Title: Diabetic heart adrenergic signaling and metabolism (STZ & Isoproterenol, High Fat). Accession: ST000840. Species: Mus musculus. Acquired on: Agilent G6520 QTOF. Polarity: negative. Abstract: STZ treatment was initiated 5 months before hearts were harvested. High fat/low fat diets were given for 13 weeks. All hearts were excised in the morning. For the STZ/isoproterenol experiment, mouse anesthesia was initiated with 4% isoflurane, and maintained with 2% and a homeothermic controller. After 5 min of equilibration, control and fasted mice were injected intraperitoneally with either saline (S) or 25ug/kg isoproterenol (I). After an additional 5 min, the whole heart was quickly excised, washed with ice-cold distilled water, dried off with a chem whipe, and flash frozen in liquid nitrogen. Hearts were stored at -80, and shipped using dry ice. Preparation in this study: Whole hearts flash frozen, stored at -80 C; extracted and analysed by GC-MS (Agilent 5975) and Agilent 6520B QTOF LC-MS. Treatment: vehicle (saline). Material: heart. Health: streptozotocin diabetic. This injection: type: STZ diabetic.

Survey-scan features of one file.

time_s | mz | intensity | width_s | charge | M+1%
1304 | 195.894 | 8.7e3 | 13 | - | -
1304 | 350.844 | 5.7e3 | 13 | - | -
1305 | 116.921 | 8.3e3 | 12 | - | -
1312 | 271.043 | 6.2e4 | 8 | 1 | 12
1312 | 155.035 | 5.6e3 | 9 | - | -
1313 | 289.053 | 7.8e4 | 8 | 1 | 12
1313 | 405.054 | 7.1e3 | 8 | - | -
1313 | 336.001 | 6.5e3 | 11 | - | -
1313 | 155.037 | 5.7e3 | 9 | - | -
1315 | 358.018 | 8.2e3 | 8 | - | -
1316 | 298.055 | 1.1e5 | 8 | 1 | 10
1316 | 662.130 | 1.5e4 | 10 | 1 | 31
1317 | 320.036 | 5.1e3 | 8 | - | -
1326 | 232.912 | 2.1e4 | 23 | - | -
1326 | 286.897 | 6.2e3 | 20 | 1 | 24
1331 | 205.024 | 3.4e4 | 8 | 1 | 9
1331 | 386.969 | 7.5e3 | 8 | 1 | 22
1331 | 308.994 | 7.0e3 | 6 | 1 | 16
1332 | 125.016 | 5.0e3 | 9 | - | -
1337 | 371.957 | 7.7e3 | 16 | - | -
1337 | 378.974 | 7.3e3 | 15 | - | -
1337 | 116.018 | 7.2e3 | 13 | - | -
1338 | 197.028 | 2.9e4 | 13 | - | -
1338 | 293.983 | 6.1e3 | 14 | - | -
1338 | 300.999 | 5.6e3 | 14 | - | -
1339 | 191.009 | 1.2e5 | 14 | 1 | 7
1339 | 111.001 | 2.7e4 | 14 | 1 | 6
1340 | 294.979 | 2.4e4 | 14 | 1 | 14
1340 | 129.011 | 4.8e3 | 13 | 1 | 7
1341 | 372.954 | 3.1e4 | 15 | 1 | 19
1341 | 450.929 | 5.2e3 | 16 | 1 | 36
1343 | 742.039 | 7.0e3 | 9 | 1 | 29
1437 | 426.003 | 7.7e4 | 12 | 1 | 13
1437 | 447.983 | 8.4e3 | 12 | 1 | 16
1448 | 338.972 | 1.8e4 | 12 | 1 | 9
1478 | 484.027 | 1.4e4 | 13 | 1 | 19
1478 | 308.492 | 1.4e4 | 17 | 2 | 31
1478 | 231.018 | 7.3e3 | 13 | 2 | 21
1478 | 208.523 | 6.5e3 | 15 | 2 | 18
1478 | 134.038 | 5.7e3 | 14 | - | -
1479 | 462.046 | 1.1e5 | 13 | 1 | 18
1479 | 292.876 | 6.0e3 | 140 | - | -
1480 | 260.499 | 7.6e3 | 13 | 2 | 25
1480 | 522.009 | 5.6e3 | 13 | 1 | 26
1481 | 230.517 | 3.2e4 | 16 | - | -
1546 | 172.947 | 1.5e4 | 327 | - | -
1552 | 258.907 | 7.7e3 | 360 | - | -
1557 | 154.937 | 1.1e4 | 328 | - | -
1559 | 336.882 | 5.5e3 | 251 | - | -
1570 | 426.003 | 1.7e4 | 11 | 1 | 14
1593 | 286.897 | 8.9e3 | 134 | 1 | 17
1595 | 232.912 | 2.5e4 | 280 | - | -
1599 | 601.298 | 5.7e3 | 8 | 1 | 32
1601 | 208.922 | 5.6e3 | 143 | - | -
1606 | 635.289 | 1.4e4 | 10 | 1 | 35
1609 | 59.009 | 9.5e3 | 11 | - | -
1609 | 325.017 | 9.3e3 | 12 | 1 | 18
1609 | 289.042 | 7.6e3 | 12 | 1 | 22
1610 | 211.067 | 3.2e4 | 10 | 1 | 17
1610 | 93.028 | 2.2e4 | 11 | 1 | 9
1610 | 271.086 | 8.9e3 | 11 | 1 | 23
1611 | 589.248 | 9.6e3 | 11 | 1 | 35
1612 | 591.264 | 1.3e4 | 16 | 1 | 39
1618 | 637.303 | 2.8e4 | 10 | 1 | 35
1621 | 285.084 | 1.3e4 | 12 | 1 | 26
1625 | 617.278 | 3.9e4 | 11 | 1 | 34
1625 | 593.278 | 5.6e3 | 13 | 1 | 39
1627 | 643.293 | 1.2e4 | 11 | 1 | 36
1630 | 265.134 | 1.0e4 | 8 | 1 | 20
1631 | 619.293 | 5.0e4 | 14 | 1 | 33
1632 | 519.088 | 1.2e4 | 22 | - | -
1634 | 521.086 | 5.8e3 | 23 | 1 | 41
1637 | 421.207 | 1.3e4 | 9 | 1 | 24
1637 | 465.108 | 9.0e3 | 14 | - | -
1638 | 279.218 | 1.8e4 | 17 | 1 | 21
1639 | 293.164 | 5.4e3 | 8 | - | -
1641 | 325.168 | 4.9e3 | 9 | 1 | 23
1644 | 441.113 | 8.1e4 | 14 | 1 | 31
1644 | 405.137 | 6.1e4 | 15 | 1 | 31
1644 | 255.219 | 2.1e4 | 13 | 1 | 19
1646 | 281.233 | 8.1e3 | 28 | - | -
1651 | 621.307 | 2.0e4 | 16 | 1 | 32
1662 | 283.249 | 1.3e4 | 15 | 1 | 20
1667 | 515.129 | 6.8e3 | 18 | 1 | 40
1671 | 888.524 | 1.2e4 | 89 | - | -
1675 | 912.533 | 7.2e3 | 84 | - | -
1683 | 885.517 | 3.4e5 | 90 | 1 | 51
1685 | 911.530 | 1.3e4 | 88 | - | -
1701 | 635.182 | 4.1e4 | 29 | 1 | 48
1703 | 599.207 | 2.1e4 | 19 | 1 | 49
1712 | 763.481 | 1.7e4 | 117 | - | -
1721 | 762.478 | 3.6e4 | 116 | - | -
1744 | 836.504 | 1.3e4 | 92 | - | -
1746 | 788.493 | 2.9e4 | 116 | 1 | 52
1749 | 835.501 | 4.2e4 | 89 | - | -
1754 | 834.498 | 8.1e4 | 89 | - | -
1782 | 895.557 | 1.3e4 | 144 | - | -
1783 | 893.577 | 6.2e3 | 146 | - | -
1787 | 829.254 | 5.8e3 | 45 | 1 | 65
1790 | 793.278 | 6.1e3 | 37 | - | -
